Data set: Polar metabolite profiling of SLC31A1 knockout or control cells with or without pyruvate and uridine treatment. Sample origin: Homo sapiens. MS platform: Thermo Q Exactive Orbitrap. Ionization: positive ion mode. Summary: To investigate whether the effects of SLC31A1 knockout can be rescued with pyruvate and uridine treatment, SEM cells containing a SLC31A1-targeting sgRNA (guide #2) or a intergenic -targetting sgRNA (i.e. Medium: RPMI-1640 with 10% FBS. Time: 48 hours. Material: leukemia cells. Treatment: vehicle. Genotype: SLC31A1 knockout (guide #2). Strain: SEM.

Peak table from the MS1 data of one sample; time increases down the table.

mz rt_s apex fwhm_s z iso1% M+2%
308.279 281 3.5e4 12 - - -
398.975 281 3.4e4 22 - - -
187.108 282 8.5e4 33 - - -
209.201 284 1.8e5 25 - - -
166.094 284 3.9e4 19 - - -
207.124 284 3.0e4 70 - - -
388.253 284 3.0e4 30 - - -
85.028 284 3.0e4 46 - - -
128.101 285 2.5e5 22 - - -
217.140 285 1.1e5 22 - - -
118.065 285 8.1e4 33 - - -
207.113 285 6.1e4 30 - - -
196.080 285 2.9e4 36 - - -
545.037 287 6.2e4 43 - - -
140.079 287 4.9e4 21 - - -
199.116 287 4.8e4 19 - - -
103.054 287 4.5e4 24 - - -
190.086 287 3.9e4 19 - - -
187.079 287 3.4e4 56 - - -
198.128 287 3.1e4 22 - - -
413.976 288 3.9e5 67 1 13 -
813.970 288 3.6e5 59 1 24 -
90.108 288 2.2e5 65 - - -
124.087 288 1.9e5 30 - - -
414.234 288 8.6e4 28 - - -
418.008 288 8.4e4 33 - - -
90.218 288 7.4e4 65 - - -
152.107 288 5.7e4 24 - - -
158.090 288 5.5e4 16 - - -
940.001 288 5.3e4 30 - - -
240.152 288 3.2e4 15 - - -
225.087 288 3.0e4 25 - - -
233.113 288 2.9e4 41 - - -
111.081 290 7.8e4 27 - - -
417.996 290 7.2e4 67 - - -
147.055 290 3.6e4 142 - - -
185.056 290 3.4e4 15 - - -
229.043 290 3.3e4 9 - - -
176.120 290 3.2e4 18 - - -
169.085 290 3.1e4 53 - - -
